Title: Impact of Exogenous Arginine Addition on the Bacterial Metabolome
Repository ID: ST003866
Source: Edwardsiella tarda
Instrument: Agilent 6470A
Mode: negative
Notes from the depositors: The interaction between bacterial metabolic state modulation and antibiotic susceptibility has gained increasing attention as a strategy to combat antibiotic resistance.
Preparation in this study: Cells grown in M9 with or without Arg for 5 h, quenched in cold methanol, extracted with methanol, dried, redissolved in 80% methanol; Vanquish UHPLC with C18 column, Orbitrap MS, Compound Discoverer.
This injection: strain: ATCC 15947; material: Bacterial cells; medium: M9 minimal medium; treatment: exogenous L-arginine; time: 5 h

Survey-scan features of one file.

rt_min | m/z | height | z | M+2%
0.56 | 410.804 | 2.0e6 | - | -
0.56 | 338.873 | 1.5e6 | - | -
0.56 | 686.671 | 1.5e6 | - | -
0.56 | 464.277 | 1.0e6 | - | -
0.56 | 584.638 | 6.8e5 | - | -
0.56 | 512.707 | 6.7e5 | - | -
0.56 | 776.578 | 5.3e5 | - | -
0.56 | 918.511 | 3.6e6 | 1 | 41
0.56 | 421.796 | 3.5e6 | - | -
0.56 | 486.765 | 3.0e6 | 1 | 32
0.56 | 670.660 | 2.9e6 | - | -
0.56 | 599.716 | 2.8e6 | 1 | 20
0.56 | 551.727 | 2.7e6 | - | -
0.56 | 376.851 | 2.6e6 | - | -
0.56 | 325.853 | 2.6e6 | - | -
0.56 | 698.654 | 2.6e6 | - | -
0.56 | 538.746 | 2.6e6 | - | -
0.56 | 502.760 | 2.4e6 | - | -
0.56 | 312.859 | 2.2e6 | - | -
0.56 | 544.690 | 2.1e6 | 1 | 50
0.56 | 412.783 | 2.1e6 | 1 | -
0.56 | 364.798 | 2.1e6 | - | -
0.56 | 658.640 | 2.0e6 | 1 | 34
0.56 | 699.652 | 2.0e6 | - | -
0.56 | 550.727 | 1.9e6 | - | -
0.56 | 395.780 | 1.9e6 | - | -
0.56 | 394.792 | 1.9e6 | 1 | -
0.56 | 479.710 | 1.8e6 | 1 | -
0.56 | 398.759 | 1.8e6 | - | -
0.56 | 671.654 | 1.8e6 | - | -
0.56 | 474.780 | 1.8e6 | - | -
0.56 | 620.711 | 1.7e6 | - | -
0.56 | 768.638 | 1.6e6 | - | -
0.56 | 496.788 | 1.6e6 | 1 | -
0.56 | 472.759 | 1.6e6 | - | -
0.56 | 451.790 | 1.6e6 | - | -
0.56 | 541.711 | 1.6e6 | 1 | -
0.56 | 916.516 | 1.6e6 | 1 | -
0.56 | 251.077 | 1.5e6 | - | -
0.56 | 439.806 | 1.5e6 | - | -
0.56 | 333.858 | 1.5e6 | - | -
0.56 | 456.755 | 1.5e6 | 1 | -
0.56 | 586.688 | 1.4e6 | 1 | 40
0.56 | 684.677 | 1.4e6 | - | -
0.56 | 260.862 | 1.4e6 | - | -
0.56 | 422.786 | 1.3e6 | - | -
0.56 | 479.797 | 1.3e6 | - | -
0.56 | 660.709 | 1.3e6 | - | -
0.56 | 704.648 | 1.3e6 | - | -
0.56 | 770.584 | 1.3e6 | - | -
0.56 | 191.923 | 1.3e6 | - | -
0.56 | 384.845 | 1.3e6 | - | -
0.56 | 771.579 | 1.2e6 | - | -
0.56 | 475.779 | 1.2e6 | - | -
0.56 | 846.582 | 1.2e6 | - | -
0.56 | 625.641 | 1.2e6 | - | -
0.56 | 362.783 | 1.2e6 | - | -
0.56 | 612.747 | 1.1e6 | - | -
0.56 | 621.710 | 1.1e6 | - | -
0.56 | 385.844 | 1.1e6 | - | -
0.56 | 676.652 | 1.1e6 | - | -
0.56 | 237.061 | 1.0e6 | - | -
0.56 | 667.652 | 1.0e6 | - | -
0.56 | 453.822 | 9.9e5 | - | -
0.56 | 328.835 | 9.8e5 | - | -
0.56 | 265.056 | 9.7e5 | - | -
0.56 | 817.578 | 9.7e5 | - | -
0.56 | 525.716 | 9.6e5 | - | -
0.56 | 624.653 | 9.3e5 | - | -
0.56 | 368.793 | 9.2e5 | - | -
0.56 | 804.569 | 9.0e5 | - | -
0.56 | 435.812 | 8.8e5 | - | -
0.56 | 703.640 | 8.8e5 | - | -
0.56 | 464.820 | 8.7e5 | - | -
0.56 | 669.656 | 8.5e5 | - | -
0.56 | 458.790 | 8.5e5 | - | -
0.56 | 478.797 | 8.3e5 | - | -
0.56 | 138.680 | 8.1e5 | - | -
0.56 | 452.798 | 7.9e5 | - | -
0.56 | 437.813 | 7.8e5 | - | -
0.56 | 654.646 | 7.8e5 | - | -
0.56 | 732.619 | 7.6e5 | - | -
0.56 | 404.797 | 7.2e5 | - | -
0.56 | 694.636 | 7.1e5 | - | -
0.56 | 597.720 | 7.1e5 | - | -
0.56 | 986.501 | 7.1e5 | - | -
0.56 | 536.751 | 6.9e5 | - | -
0.56 | 319.877 | 6.8e5 | - | -
0.56 | 840.568 | 6.7e5 | - | -
0.56 | 420.787 | 6.6e5 | - | -
0.56 | 644.660 | 6.5e5 | - | -
0.56 | 586.711 | 6.5e5 | - | -
0.56 | 570.712 | 6.5e5 | - | -
0.56 | 730.569 | 6.3e5 | - | -
0.56 | 770.637 | 6.2e5 | - | -
0.56 | 534.803 | 6.2e5 | - | -
0.56 | 207.050 | 6.1e5 | - | -
0.56 | 148.941 | 6.1e5 | - | -
0.56 | 419.802 | 6.0e5 | - | -
0.56 | 102.197 | 6.0e5 | - | -
0.56 | 922.512 | 6.0e5 | - | -
0.56 | 629.635 | 5.9e5 | - | -
0.56 | 235.045 | 5.8e5 | - | -
0.56 | 567.726 | 5.8e5 | - | -
0.56 | 120.697 | 5.7e5 | - | -
0.56 | 626.702 | 5.5e5 | - | -
0.56 | 497.812 | 5.4e5 | - | -
0.56 | 465.820 | 5.4e5 | - | -
0.56 | 590.686 | 5.4e5 | - | -
0.56 | 687.642 | 5.4e5 | - | -
0.56 | 766.643 | 5.3e5 | - | -
0.56 | 697.653 | 5.2e5 | - | -
0.56 | 403.848 | 5.2e5 | - | -
0.56 | 522.771 | 5.2e5 | - | -
0.56 | 740.642 | 5.1e5 | - | -
0.56 | 775.574 | 5.0e5 | - | -
0.56 | 654.678 | 5.0e5 | - | -
0.56 | 537.716 | 5.0e5 | - | -
0.56 | 485.768 | 4.9e5 | - | -
0.56 | 470.764 | 4.9e5 | - | -
0.56 | 562.712 | 4.8e5 | - | -
0.56 | 767.642 | 4.8e5 | - | -
0.56 | 690.618 | 4.6e5 | - | -
0.56 | 598.720 | 4.5e5 | - | -
0.56 | 606.734 | 4.4e5 | - | -
0.56 | 580.696 | 4.3e5 | - | -
0.56 | 656.680 | 4.3e5 | - | -
0.56 | 477.716 | 4.3e5 | - | -
0.56 | 150.914 | 4.2e5 | - | -
0.56 | 517.779 | 4.2e5 | - | -
0.56 | 450.839 | 4.1e5 | - | -
0.56 | 656.716 | 4.0e5 | - | -
0.57 | 147.941 | 1.6e6 | - | -
0.57 | 441.786 | 1.3e6 | - | -
0.57 | 388.841 | 1.1e6 | - | -
0.57 | 350.857 | 1.0e6 | - | -
0.57 | 162.932 | 8.9e5 | - | -
0.57 | 656.645 | 7.2e5 | 1 | -
0.57 | 146.905 | 7.0e5 | - | -
0.57 | 494.789 | 6.5e5 | - | -
0.57 | 358.846 | 6.3e5 | - | -
0.57 | 484.769 | 5.7e5 | - | -
0.57 | 400.756 | 5.6e5 | - | -
0.57 | 457.782 | 5.2e5 | - | -
0.57 | 434.804 | 5.2e5 | - | -
0.57 | 613.717 | 4.8e5 | - | -
0.57 | 224.749 | 4.4e5 | - | -
0.57 | 572.713 | 4.0e5 | - | -
0.57 | 469.780 | 1.5e6 | 1 | -
0.57 | 324.858 | 1.5e6 | - | -
0.57 | 492.770 | 1.3e6 | - | -
0.57 | 615.711 | 1.3e6 | - | -
0.57 | 325.832 | 1.2e6 | - | -
0.57 | 338.839 | 1.0e6 | - | -
0.57 | 121.950 | 6.7e5 | - | -
0.57 | 539.714 | 4.5e5 | - | -
0.57 | 390.837 | 4.2e5 | - | -
0.57 | 423.797 | 4.1e5 | - | -
0.57 | 441.807 | 3.9e5 | - | -
0.57 | 305.860 | 3.3e6 | - | -
0.57 | 320.864 | 1.3e6 | - | -
0.57 | 387.842 | 1.2e6 | - | -
0.57 | 151.940 | 8.7e5 | - | -
0.57 | 341.835 | 8.3e5 | - | -
0.57 | 618.764 | 6.6e5 | - | -
0.57 | 667.704 | 4.8e5 | - | -
0.57 | 503.761 | 4.0e5 | - | -
0.57 | 239.077 | 3.9e5 | - | -
0.58 | 349.867 | 3.1e6 | 1 | -
0.58 | 455.785 | 1.4e6 | - | -
0.58 | 204.943 | 1.3e6 | - | -
0.58 | 452.789 | 5.5e5 | - | -
0.58 | 463.766 | 5.0e5 | - | -
0.58 | 547.697 | 4.6e5 | - | -
0.58 | 414.754 | 4.3e5 | - | -
0.58 | 300.831 | 1.4e6 | - | -
0.58 | 521.773 | 1.3e6 | - | -
0.58 | 324.834 | 1.3e6 | - | -
0.58 | 304.908 | 8.7e5 | - | -
0.58 | 212.915 | 5.3e5 | - | -
0.58 | 234.954 | 4.3e5 | - | -
0.58 | 542.694 | 4.2e5 | - | -
0.58 | 471.763 | 3.9e5 | - | -
0.58 | 328.826 | 2.9e6 | 1 | -
0.58 | 187.941 | 1.4e6 | - | -
0.58 | 196.884 | 7.7e5 | - | -
0.58 | 252.829 | 6.2e5 | - | -
0.58 | 479.973 | 5.5e5 | - | -
0.58 | 473.760 | 5.4e5 | - | -
0.58 | 402.850 | 5.3e5 | - | -
0.58 | 296.838 | 5.2e5 | - | -
0.58 | 409.509 | 4.6e5 | - | -
0.58 | 259.918 | 4.3e5 | - | -
0.58 | 342.814 | 4.3e5 | - | -
0.58 | 612.678 | 4.2e5 | - | -
0.58 | 146.944 | 4.0e5 | - | -
0.58 | 431.014 | 4.0e5 | - | -
0.58 | 347.871 | 3.8e5 | - | -
0.59 | 472.833 | 1.4e6 | - | -
0.59 | 474.760 | 8.5e5 | - | -
0.59 | 190.911 | 5.8e5 | - | -
0.59 | 186.933 | 5.0e5 | - | -
0.59 | 378.868 | 4.3e5 | - | -
0.59 | 388.873 | 4.0e5 | - | -
0.60 | 190.878 | 1.5e6 | - | -
0.60 | 190.141 | 4.9e5 | - | -
0.60 | 191.719 | 4.7e5 | - | -
0.60 | 405.848 | 4.7e5 | - | -
0.62 | 408.822 | 1.5e6 | 1 | -
0.62 | 466.747 | 7.9e5 | - | -
0.62 | 256.920 | 5.7e5 | - | -
0.63 | 403.555 | 2.9e6 | 2 | -
0.63 | 417.854 | 5.8e5 | - | -
0.64 | 376.812 | 5.9e5 | - | -
0.65 | 174.932 | 2.2e6 | - | -
0.65 | 190.974 | 9.5e5 | - | -
0.65 | 127.002 | 5.3e5 | - | -
0.66 | 190.924 | 2.7e6 | - | -
0.66 | 154.973 | 6.0e5 | - | -
0.67 | 197.889 | 1.1e6 | - | -
0.67 | 316.800 | 1.1e6 | - | -
0.67 | 248.887 | 6.5e5 | - | -
0.67 | 318.797 | 6.0e5 | - | -
0.67 | 330.807 | 4.8e5 | - | -
0.68 | 138.906 | 1.4e6 | - | -
0.68 | 326.903 | 1.3e6 | - | -
0.68 | 178.903 | 8.6e5 | - | -
0.68 | 229.937 | 5.8e5 | - | -
0.68 | 179.902 | 5.4e5 | - | -
0.68 | 394.816 | 4.0e5 | - | -
0.69 | 128.877 | 1.0e6 | - | -
0.69 | 122.023 | 4.0e5 | - | -
0.70 | 232.931 | 1.0e6 | - | -
0.71 | 430.011 | 1.8e6 | 2 | -
0.71 | 362.875 | 1.6e6 | - | -
0.72 | 406.846 | 8.4e5 | - | -
0.72 | 443.757 | 5.9e5 | - | -
0.72 | 330.826 | 5.1e5 | - | -
0.74 | 362.783 | 1.1e6 | 1 | -
0.76 | 100.904 | 4.0e5 | - | -
0.77 | 290.853 | 2.8e6 | - | -
0.80 | 385.832 | 6.1e5 | - | -
0.80 | 488.475 | 3.8e5 | - | -
0.81 | 297.827 | 2.1e6 | - | -
0.83 | 216.853 | 6.7e5 | - | -
0.83 | 523.774 | 5.1e5 | - | -
0.83 | 142.895 | 3.8e5 | - | -
0.84 | 146.922 | 1.7e6 | - | -
0.84 | 334.879 | 7.8e5 | - | -
0.84 | 357.838 | 6.8e5 | - | -
0.84 | 295.831 | 4.5e5 | - | -
0.86 | 291.853 | 4.1e5 | - | -
0.87 | 174.863 | 4.0e5 | - | -
0.88 | 407.780 | 4.2e5 | - | -
0.88 | 127.002 | 4.0e5 | - | -
0.89 | 294.830 | 7.9e5 | - | -
0.89 | 118.931 | 3.8e5 | - | -
0.90 | 232.763 | 7.4e5 | - | -
0.91 | 230.766 | 4.5e5 | - | -
0.92 | 194.923 | 2.8e6 | - | -
0.92 | 148.918 | 6.9e5 | - | -
0.92 | 159.886 | 4.3e5 | - | -
0.92 | 190.880 | 4.2e5 | - | -
0.93 | 234.761 | 5.4e5 | - | -
0.93 | 164.894 | 4.6e5 | - | -
0.94 | 379.786 | 4.5e5 | - | -
0.96 | 196.921 | 4.5e5 | - | -
0.99 | 348.859 | 1.8e6 | - | -
0.99 | 116.905 | 5.4e5 | - | -
0.99 | 218.853 | 4.9e5 | - | -
1.00 | 189.850 | 4.5e5 | - | -
1.00 | 116.922 | 4.5e5 | - | -
1.01 | 118.931 | 3.9e5 | - | -
1.02 | 274.859 | 7.4e5 | - | -
1.04 | 190.887 | 6.5e5 | - | -
1.06 | 118.926 | 1.3e6 | - | -
1.07 | 116.929 | 2.7e6 | - | -
1.07 | 161.893 | 4.6e5 | - | -
1.09 | 205.935 | 2.0e6 | - | -
1.09 | 311.851 | 1.4e6 | - | -
1.09 | 356.830 | 1.3e6 | - | -
1.09 | 160.892 | 8.0e5 | - | -
1.09 | 353.855 | 6.1e5 | - | -
1.09 | 378.778 | 5.4e5 | - | -
1.09 | 308.856 | 4.0e5 | - | -
1.13 | 437.813 | 2.1e6 | 1 | 42
1.13 | 324.881 | 1.4e6 | - | -
1.13 | 466.816 | 6.8e5 | - | -
1.13 | 339.856 | 6.3e5 | - | -
1.13 | 468.816 | 5.9e5 | 1 | 57
1.13 | 230.908 | 5.6e5 | - | -
1.13 | 567.771 | 4.3e5 | - | -
1.13 | 307.907 | 3.9e5 | - | -
1.14 | 291.883 | 3.4e6 | 1 | -
1.14 | 246.886 | 3.2e6 | - | -
1.14 | 193.926 | 2.7e6 | - | -
1.14 | 275.906 | 2.6e6 | 1 | 16
1.14 | 160.975 | 2.2e6 | - | -
1.14 | 310.855 | 1.6e6 | 1 | 36
1.14 | 421.841 | 1.6e6 | - | -
1.14 | 159.978 | 1.5e6 | 1 | -
1.14 | 166.923 | 1.5e6 | - | -
1.14 | 204.966 | 1.4e6 | - | -
1.14 | 178.948 | 1.4e6 | - | -
1.14 | 323.883 | 1.3e6 | - | -
1.14 | 450.844 | 1.3e6 | - | -
1.14 | 130.982 | 1.3e6 | - | -
1.14 | 482.811 | 1.2e6 | - | -
1.14 | 434.869 | 1.2e6 | - | -
1.14 | 388.873 | 1.1e6 | - | -
1.14 | 148.949 | 1.0e6 | - | -
1.14 | 359.871 | 9.9e5 | - | -
1.14 | 372.901 | 9.9e5 | - | -
1.14 | 226.965 | 9.6e5 | - | -
1.14 | 149.936 | 8.7e5 | - | -
1.14 | 337.888 | 8.3e5 | - | -
1.14 | 369.860 | 8.0e5 | - | -
1.14 | 418.894 | 7.9e5 | - | -
1.14 | 234.977 | 7.7e5 | - | -
1.14 | 319.889 | 7.6e5 | - | -
1.14 | 452.844 | 7.2e5 | - | -
1.14 | 333.894 | 7.2e5 | - | -
1.14 | 405.863 | 7.1e5 | - | -
1.14 | 118.965 | 7.1e5 | - | -
1.14 | 308.905 | 7.0e5 | - | -
1.14 | 272.959 | 7.0e5 | - | -
1.14 | 318.890 | 6.6e5 | - | -
1.14 | 505.801 | 5.8e5 | - | -
1.14 | 390.874 | 5.7e5 | - | -
1.14 | 294.886 | 5.5e5 | - | -
1.14 | 440.813 | 5.5e5 | - | -
1.14 | 281.854 | 5.2e5 | - | -
1.14 | 489.827 | 5.1e5 | - | -
1.14 | 433.871 | 5.0e5 | - | -
1.14 | 209.934 | 4.8e5 | - | -
1.14 | 391.808 | 4.6e5 | - | -
1.14 | 356.923 | 4.4e5 | - | -
1.14 | 191.945 | 4.2e5 | - | -
1.14 | 355.854 | 3.9e5 | - | -
1.14 | 478.816 | 3.9e5 | - | -
1.14 | 150.946 | 3.9e5 | - | -
1.14 | 278.907 | 3.8e5 | - | -
1.14 | 339.884 | 3.8e5 | - | -
1.15 | 170.832 | 1.1e6 | - | -
1.15 | 168.835 | 6.4e5 | - | -
1.15 | 180.861 | 4.1e5 | - | -
1.16 | 172.829 | 5.3e5 | - | -
1.18 | 118.931 | 4.4e5 | - | -
1.20 | 118.926 | 1.4e6 | - | -
1.20 | 163.940 | 5.7e5 | - | -
1.21 | 176.961 | 1.3e6 | - | -
1.22 | 310.931 | 1.2e6 | - | -
1.22 | 299.919 | 1.1e6 | - | -
1.22 | 204.956 | 5.9e5 | - | -
1.23 | 248.960 | 3.2e6 | - | -
1.23 | 326.903 | 3.1e6 | - | -
1.23 | 371.900 | 2.7e6 | - | -
1.23 | 375.843 | 2.3e6 | - | -
1.23 | 275.918 | 1.9e6 | - | -
1.23 | 394.889 | 1.7e6 | - | -
1.23 | 443.830 | 1.4e6 | - | -
1.23 | 328.903 | 1.4e6 | - | -
1.23 | 316.947 | 1.2e6 | - | -
1.23 | 377.843 | 1.1e6 | - | -
1.23 | 138.859 | 9.5e5 | - | -
1.23 | 396.890 | 9.4e5 | - | -
1.23 | 154.973 | 8.5e5 | - | -
1.23 | 173.006 | 8.2e5 | - | -
1.23 | 159.893 | 7.8e5 | - | -
1.23 | 439.888 | 7.6e5 | - | -
1.23 | 264.934 | 6.4e5 | - | -
1.23 | 392.846 | 6.4e5 | - | -
1.23 | 378.918 | 6.0e5 | - | -
1.23 | 330.898 | 5.7e5 | - | -
1.23 | 224.913 | 4.7e5 | - | -
1.23 | 375.877 | 4.7e5 | - | -
1.23 | 252.903 | 4.7e5 | - | -
1.23 | 188.887 | 4.7e5 | - | -
1.23 | 297.900 | 4.5e5 | - | -
1.23 | 208.931 | 4.3e5 | - | -
1.23 | 342.877 | 4.0e5 | - | -
1.23 | 129.935 | 4.0e5 | - | -
1.23 | 472.833 | 3.9e5 | - | -
1.23 | 474.833 | 3.8e5 | - | -
1.24 | 178.977 | 3.3e6 | - | -
1.24 | 420.841 | 2.6e6 | - | -
1.24 | 303.913 | 2.4e6 | - | -
1.24 | 199.898 | 2.4e6 | - | -
1.24 | 206.972 | 2.2e6 | - | -
1.24 | 184.915 | 1.9e6 | - | -
1.24 | 142.995 | 1.2e6 | - | -
1.24 | 329.838 | 1.1e6 | - | -
1.24 | 152.977 | 9.2e5 | - | -
1.24 | 416.846 | 9.1e5 | - | -
1.24 | 488.828 | 8.7e5 | - | -
1.24 | 262.911 | 8.4e5 | - | -
1.24 | 237.930 | 8.2e5 | - | -
1.24 | 353.895 | 7.0e5 | - | -
1.24 | 445.831 | 6.7e5 | - | -
1.24 | 424.818 | 6.7e5 | - | -
